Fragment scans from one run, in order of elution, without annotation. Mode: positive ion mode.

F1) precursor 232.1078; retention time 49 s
86.0969 24
88.0425 28
94.0674 25
132.0275 31
153.0925 26
199.0979 26
200.1193 24
213.0759 27
214.1266 30
232.1065 100

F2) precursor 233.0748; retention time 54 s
75.0475 17
95.0619 35
145.9943 15
155.0703 20
155.1075 18
174.0486 19
187.1549 16
188.1199 44
218.0673 28
233.0780 100

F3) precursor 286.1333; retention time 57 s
105.0659 23
112.0513 24
113.0604 100
149.0538 23
156.0810 31
157.0843 41
178.0754 30
201.0161 24
211.0458 24
233.1162 24

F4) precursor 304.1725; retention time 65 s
97.0694 15
99.0393 17
113.0596 100
115.0711 15
149.0928 15
183.1110 16
275.0425 15
275.1086 16
287.1410 18
289.0551 15

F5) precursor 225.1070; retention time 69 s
127.1004 19
131.0894 19
153.0829 30
167.1534 19
179.0549 23
185.0793 21
191.0271 24
206.0794 25
207.1332 21
225.1066 100

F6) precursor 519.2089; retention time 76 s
176.0847 21
188.0663 73
189.0731 31
205.0986 100
206.0998 25
208.0444 21
285.1266 28
337.1015 26
338.1095 22
449.0349 22

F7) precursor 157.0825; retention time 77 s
102.0506 13
111.1257 20
120.9727 15
128.0720 15
129.0882 16
129.9744 15
132.0830 15
139.1065 16
150.0476 13
157.0829 100

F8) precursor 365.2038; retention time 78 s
146.0616 11
151.0372 11
159.0898 19
183.0968 14
188.0699 100
189.0717 39
205.0960 62
205.1476 11
206.0998 39
352.8531 14

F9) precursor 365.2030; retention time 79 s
136.0722 7
160.0722 6
170.0590 7
170.0779 6
188.0701 100
189.0749 30
205.0970 66
206.0849 7
206.1036 6
207.0963 6

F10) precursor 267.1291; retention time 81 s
121.0404 17
166.0683 20
173.1326 17
189.1021 26
207.1324 18
218.9913 18
239.1445 21
250.1519 21
251.0977 31
267.1317 100

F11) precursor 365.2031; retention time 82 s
127.9864 24
143.1115 19
146.0616 29
170.0624 38
188.0703 100
189.0723 21
205.0974 99
206.1022 32
223.1071 17
365.2070 18

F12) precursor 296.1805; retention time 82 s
102.0526 10
181.0885 11
183.0974 100
184.1022 20
194.0251 9
199.0616 9
232.0352 11
237.2117 9
277.1075 12
277.1373 10

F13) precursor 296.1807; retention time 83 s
114.0906 10
137.0729 9
183.0983 100
184.1023 15
184.1511 10
185.1066 10
249.0793 10
259.0877 12
277.1281 9
283.7639 10

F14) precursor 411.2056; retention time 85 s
115.1053 20
173.9880 19
183.0960 100
184.1044 24
188.0494 18
229.1203 23
250.1143 17
251.0968 37
376.1531 17
411.2007 17

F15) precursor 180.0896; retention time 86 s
111.0396 44
119.9846 88
124.0490 88
125.0965 93
144.1041 56
159.0257 44
159.0432 68
162.0713 100
163.0285 85
165.0537 68

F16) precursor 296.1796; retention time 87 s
86.0858 7
86.0988 8
95.0512 9
136.0744 7
143.1089 18
183.0992 100
184.1030 11
201.1134 10
231.0956 8
277.1156 6

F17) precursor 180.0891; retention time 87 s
124.0514 97
125.0934 76
136.0767 68
137.1334 86
143.8317 43
144.0993 65
145.0811 100
155.0378 57
157.9751 65
159.0332 46

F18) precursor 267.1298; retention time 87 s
115.0775 16
180.0874 16
184.1104 14
199.0614 17
241.0177 14
246.1960 14
248.1246 16
249.0882 18
251.1957 18
267.1279 100

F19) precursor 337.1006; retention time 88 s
116.0558 18
123.0777 13
173.0854 15
174.0693 16
179.0557 15
183.0937 15
206.0914 12
276.1167 14
319.1515 12
337.1000 100

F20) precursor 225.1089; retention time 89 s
114.0926 18
127.0754 16
127.1068 14
168.1354 16
183.0929 21
192.0961 18
196.0690 26
197.0574 15
207.1442 20
225.1085 100

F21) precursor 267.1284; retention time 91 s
127.0732 10
177.0458 15
183.0984 9
184.0847 14
207.1038 10
224.1254 10
249.1294 10
262.0514 12
264.7502 6
267.1312 100

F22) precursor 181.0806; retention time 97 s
109.0384 7
131.9754 6
133.9641 7
148.0417 6
159.9684 14
165.0947 7
165.1254 7
173.0227 10
175.9796 9
181.0808 100

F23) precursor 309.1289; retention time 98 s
93.0697 8
116.0709 10
143.1114 9
151.0788 10
159.1036 10
176.1185 11
198.9632 10
259.8543 9
307.1563 10
309.1307 100

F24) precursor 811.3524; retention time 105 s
269.0574 12
280.1285 14
508.2541 13
536.2067 16
536.2468 14
644.6453 13
665.2830 13
738.2271 13
770.1758 18
811.3532 100

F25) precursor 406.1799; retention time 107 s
183.1110 100
239.1106 25
258.1107 29
298.1334 35
301.1343 45
381.1789 27
388.6531 36
388.6806 26
397.1755 31
397.6772 38

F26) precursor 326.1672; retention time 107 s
117.1072 16
135.0795 12
153.0653 14
186.1207 10
206.0704 13
235.1516 11
251.1261 11
282.1767 17
310.8491 11
326.1705 100

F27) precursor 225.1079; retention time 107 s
95.0861 24
123.0799 26
127.1136 25
161.1167 32
173.1325 25
179.1372 25
183.1064 31
190.0673 25
207.0549 36
225.1112 100

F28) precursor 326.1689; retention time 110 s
95.0629 15
110.0431 9
110.0702 12
156.0768 20
177.0645 9
238.1838 8
278.1859 8
281.1541 9
308.1632 11
326.1697 100

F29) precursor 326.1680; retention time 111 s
112.0837 6
156.0774 10
158.0804 12
169.0821 7
179.0815 6
190.0209 6
202.1190 7
226.0856 6
282.1831 7
326.1702 100

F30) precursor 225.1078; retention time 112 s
99.0810 27
100.1105 22
111.0838 25
137.0962 25
159.9700 21
167.0889 27
169.0873 30
185.0792 22
206.0707 28
225.1080 100

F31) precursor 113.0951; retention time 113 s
95.0795 24
113.0962 100

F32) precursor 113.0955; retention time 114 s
95.0881 48
113.0959 100

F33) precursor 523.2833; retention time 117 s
129.1012 20
226.1517 42
227.1535 16
265.1146 13
267.1267 15
267.1482 12
280.1314 15
326.1691 13
462.8718 12
523.2850 100

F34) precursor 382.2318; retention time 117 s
156.0765 33
156.9751 26
183.0737 25
220.0874 33
223.0906 43
224.0831 30
251.1761 27
252.1334 28
304.1506 31
382.2299 100

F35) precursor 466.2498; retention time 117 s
198.0703 16
223.0959 17
225.1089 30
265.1141 100
265.1844 16
266.1198 19
267.1184 39
267.1594 40
435.2210 24
437.7382 20

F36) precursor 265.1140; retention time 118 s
97.0634 10
105.0557 8
120.0815 14
154.0475 11
167.0656 9
182.0570 8
198.0791 9
219.1446 8
239.1631 9
265.1147 100

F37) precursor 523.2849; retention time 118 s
103.8995 10
110.0764 11
129.1054 18
226.1540 68
265.1174 20
283.1478 15
296.0991 11
308.0991 10
325.1088 11
523.2869 100

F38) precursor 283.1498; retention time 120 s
96.0811 23
130.0494 25
156.0737 24
165.0897 25
216.0311 27
223.0863 26
239.0577 33
258.0758 26
281.1500 24
283.1480 100

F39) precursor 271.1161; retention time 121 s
123.0447 6
125.0720 7
172.0495 6
186.0583 7
189.1269 7
212.0686 10
213.1108 6
228.1125 28
237.0152 7
271.1180 100

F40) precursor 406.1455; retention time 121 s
104.0681 12
151.0385 12
153.0565 15
190.1059 13
193.0533 26
236.0749 15
303.0839 100
303.1555 15
304.0885 34
406.1426 21

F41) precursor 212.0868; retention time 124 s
140.0808 27
149.0608 41
150.0234 18
150.0649 46
167.0686 21
167.1072 21
170.1224 18
177.1363 21
195.1170 20
212.0900 100

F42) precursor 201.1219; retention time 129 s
95.0849 28
123.0803 28
139.0758 25
140.1063 94
141.1129 30
143.0946 26
152.0666 27
158.1183 100
159.1260 28
201.1193 67

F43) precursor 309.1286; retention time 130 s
137.0611 10
161.0662 12
175.1482 9
207.1238 10
208.0448 8
210.1239 10
214.1003 8
225.0953 8
229.1137 9
309.1314 100

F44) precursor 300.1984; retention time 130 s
99.0531 31
137.0596 100
167.1093 22
185.1223 23
187.0783 29
230.1307 28
258.0914 24
265.1141 26
277.0706 24
284.1786 23

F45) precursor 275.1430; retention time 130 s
113.0569 10
123.0777 9
153.1023 10
198.1127 8
223.0086 9
225.0893 9
229.9797 8
248.0146 8
257.2613 9
275.1434 100

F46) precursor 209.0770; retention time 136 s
81.0689 14
119.0876 15
133.1057 12
149.0586 23
149.0953 32
149.1706 15
163.1176 18
192.0688 13
193.1230 15
209.0789 100

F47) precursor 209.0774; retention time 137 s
109.0655 23
136.1233 27
149.0651 36
166.1019 23
167.0683 23
175.0509 30
179.0316 25
191.0647 36
194.0500 51
209.0790 100

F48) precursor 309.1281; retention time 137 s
86.0951 13
153.0532 17
161.1321 13
211.0692 20
221.1067 14
246.1336 12
249.1044 13
267.0511 16
267.1243 13
309.1309 100

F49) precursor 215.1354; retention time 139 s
99.0453 18
138.0585 13
154.1250 12
155.1081 12
156.1076 15
163.0768 12
179.0761 13
183.1174 13
197.1120 24
215.1333 100

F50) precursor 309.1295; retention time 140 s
109.1008 14
121.0405 15
148.0781 14
167.1073 14
183.1066 14
211.1212 16
249.1043 36
265.0906 14
274.1779 17
309.1300 100

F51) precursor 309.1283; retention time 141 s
123.1133 14
141.0913 17
152.1160 15
197.0633 20
211.0953 17
249.1046 17
264.1287 16
272.1539 18
307.1181 14
309.1284 100

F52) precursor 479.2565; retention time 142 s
122.0286 9
151.0863 7
180.1199 9
215.1014 9
238.1053 8
251.1254 100
252.1312 18
329.1917 8
359.1208 8
477.1600 10

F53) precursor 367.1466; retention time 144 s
86.0952 17
139.0513 23
197.1193 18
220.0952 16
304.1651 23
305.1793 16
345.1597 17
349.1344 22
365.1367 21
367.1495 100

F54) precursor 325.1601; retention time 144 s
116.0689 93
134.9271 76
138.9774 79
187.0950 86
205.0857 86
226.1187 100
235.0727 71
264.7668 81
291.2093 74
323.0168 88

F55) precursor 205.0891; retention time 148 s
100.0844 19
109.1027 14
125.0963 14
141.0920 19
161.0619 40
169.1309 14
183.0807 20
187.1326 12
189.0426 29
205.0898 100

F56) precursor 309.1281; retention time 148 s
113.0991 10
128.0695 10
161.0939 11
189.1238 10
202.1066 10
213.0756 10
220.9493 11
263.1256 10
291.1609 10
309.1298 100

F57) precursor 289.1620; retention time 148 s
113.0589 25
130.1263 24
153.0159 25
154.1190 43
167.0757 23
174.0639 24
192.1098 26
211.1324 27
220.0592 26
289.1597 100

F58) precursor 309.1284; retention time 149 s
95.0491 15
101.0590 14
102.0906 13
139.0405 13
155.1120 15
201.0102 13
211.0717 13
291.1576 14
298.0880 13
309.1313 100

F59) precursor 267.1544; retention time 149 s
109.0652 12
139.0804 16
151.0785 13
173.0967 15
189.0965 12
204.1009 12
249.1100 63
249.1473 29
250.1156 13
267.1546 100

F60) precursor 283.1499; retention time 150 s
83.0477 9
158.1077 9
172.0546 9
187.1082 10
219.0324 11
227.0835 13
247.1290 10
260.0883 11
265.1419 15
283.1516 100

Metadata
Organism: Homo sapiens
Acquired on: maXis
Time: Week 3
Material: skin swab, lower back
Method: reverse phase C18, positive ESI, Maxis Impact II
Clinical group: healthy
Data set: Lululemon clothes study
Keywords: clothes, beauty
